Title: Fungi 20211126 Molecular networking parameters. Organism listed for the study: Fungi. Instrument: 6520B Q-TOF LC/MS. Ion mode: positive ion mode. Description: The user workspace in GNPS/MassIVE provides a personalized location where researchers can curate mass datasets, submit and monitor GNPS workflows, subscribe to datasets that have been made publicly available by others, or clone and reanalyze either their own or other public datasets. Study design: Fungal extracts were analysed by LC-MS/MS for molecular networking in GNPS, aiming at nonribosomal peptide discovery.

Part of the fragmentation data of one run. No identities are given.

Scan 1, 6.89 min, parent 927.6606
peak_mz    abundance
---------------------
927.656    999
928.007    23

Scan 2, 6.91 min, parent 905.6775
peak_mz    abundance
---------------------
114.089    122
209.166    133
228.159    65
322.246    132
341.238    66
435.327    96
548.423    66
661.501    57
774.568    115
792.594    51
887.660    385
888.662    307
889.670    73
905.675    999

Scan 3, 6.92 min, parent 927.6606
peak_mz    abundance
---------------------
927.658    999

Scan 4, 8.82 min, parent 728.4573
peak_mz    abundance
---------------------
86.096     91
184.073    999
185.075    78
194.114    40
349.133    46
401.180    67
418.216    64
431.179    100
432.190    225
433.194    86
446.200    299
447.201    111
464.216    220
465.215    77

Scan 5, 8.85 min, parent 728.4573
peak_mz    abundance
---------------------
86.096     80
125.000    42
184.072    999
194.112    42
349.137    58
401.180    69
418.199    62
431.179    120
432.189    209
433.195    72
446.201    304
447.201    89
464.219    257
465.215    77

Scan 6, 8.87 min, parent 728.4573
peak_mz    abundance
---------------------
86.096     118
184.072    999
185.072    43
194.118    72
349.140    48
401.179    69
418.214    47
431.176    114
432.187    270
433.186    86
446.203    272
447.214    71
464.215    224
465.215    95

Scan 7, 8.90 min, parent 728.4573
peak_mz    abundance
---------------------
86.097     109
125.002    48
148.109    53
184.072    999
194.114    49
401.180    58
419.202    48
431.179    85
432.189    178
433.190    59
446.201    219
447.214    54
464.216    179
465.216    56

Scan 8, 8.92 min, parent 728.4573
peak_mz    abundance
---------------------
86.097     163
184.072    999
185.074    52
194.112    38
401.175    67
418.203    49
431.184    52
432.184    170
433.188    50
436.227    53
446.207    190
447.203    59
464.215    163
465.214    66
